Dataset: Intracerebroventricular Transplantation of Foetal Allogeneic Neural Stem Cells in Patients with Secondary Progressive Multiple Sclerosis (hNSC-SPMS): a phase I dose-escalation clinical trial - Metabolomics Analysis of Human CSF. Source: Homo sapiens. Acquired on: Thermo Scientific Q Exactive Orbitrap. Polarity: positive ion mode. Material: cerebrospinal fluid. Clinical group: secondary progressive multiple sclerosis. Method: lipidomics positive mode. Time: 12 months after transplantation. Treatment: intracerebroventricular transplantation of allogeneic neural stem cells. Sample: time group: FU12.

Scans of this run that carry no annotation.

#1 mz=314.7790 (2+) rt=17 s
[198.862,475] [196.865,268] [174.996,147] [140.903,376] [138.906,478] [135.003,129] [92.160,163] [82.946,2267] [80.949,10000].

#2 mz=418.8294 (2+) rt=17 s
[341.510,118] [244.954,915] [220.909,2195] [196.865,604] [186.996,417] [162.951,516] [155.097,107] [138.907,619] [128.953,663] [126.626,100] [104.993,2910] [92.159,138] [90.000,106] [80.949,10000] [75.353,115] [62.983,154].

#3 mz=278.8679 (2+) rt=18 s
[220.910,185] [138.907,301] [104.993,1014] [80.949,10000].

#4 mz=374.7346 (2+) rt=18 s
[338.205,229] [262.051,189] [258.815,207] [245.041,183] [230.927,210] [200.859,757] [198.862,2134] [196.865,420] [145.541,182] [140.903,1931] [138.906,1558] [128.954,3064] [94.063,182] [92.158,362] [83.431,166] [82.946,5005] [80.949,10000] [54.936,166].

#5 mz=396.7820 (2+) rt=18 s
[306.787,160] [256.820,161] [226.934,132] [222.907,673] [220.909,1539] [200.734,132] [198.862,1191] [196.865,876] [176.634,144] [162.951,219] [140.904,393] [138.906,924] [104.993,1187] [93.159,135] [92.157,151] [82.946,2776] [80.949,10000].

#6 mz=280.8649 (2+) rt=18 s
[222.906,150] [220.910,110] [164.921,227] [140.904,359] [138.907,166] [104.993,1752] [92.160,113] [82.946,4607] [80.949,10000] [62.983,119].

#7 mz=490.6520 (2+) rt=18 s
[365.261,143] [268.998,2137] [268.916,139] [258.818,215] [256.821,685] [254.823,378] [244.954,4280] [200.859,192] [198.862,1091] [196.865,682] [186.995,6831] [162.952,546] [140.903,456] [138.906,955] [128.954,3235] [104.993,10000] [82.945,1061] [80.949,7476].

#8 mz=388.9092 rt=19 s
[246.951,731] [231.030,530] [224.087,534] [191.040,4370] [186.995,2727] [128.954,3943] [116.992,732] [104.993,10000] [96.922,1337] [82.946,6636] [80.949,594] [59.018,443].

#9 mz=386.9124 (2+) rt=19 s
[355.426,129] [329.382,140] [246.951,659] [244.953,427] [222.906,165] [186.995,2316] [164.948,590] [162.951,341] [128.954,2715] [104.993,10000] [92.819,153] [92.156,200] [82.946,4993] [80.949,5425] [70.187,124] [59.397,129] [58.724,116] [54.900,130].

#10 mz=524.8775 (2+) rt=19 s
[344.833,283] [268.998,576] [248.679,305] [244.954,7900] [240.203,253] [220.910,1880] [186.995,4456] [162.951,1550] [144.927,285] [128.953,4609] [122.265,252] [111.261,292] [104.993,8608] [92.159,615] [80.949,10000] [64.621,238] [56.245,203] [50.977,193].

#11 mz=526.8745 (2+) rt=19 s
[268.999,925] [268.915,363] [246.951,3049] [244.954,5391] [222.906,1240] [220.910,510] [186.995,4595] [164.948,404] [162.951,657] [128.954,7305] [114.065,255] [113.111,265] [104.993,10000] [92.160,325] [82.946,3728] [80.949,6313] [80.168,270] [62.983,482].

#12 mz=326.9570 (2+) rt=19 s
[263.961,159] [260.046,187] [244.954,573] [241.346,191] [191.040,178] [186.995,1249] [163.034,931] [162.950,935] [129.840,161] [129.467,172] [128.954,6484] [104.993,9673] [92.160,197] [87.669,189] [82.994,172] [80.949,10000] [62.983,548] [62.158,173].
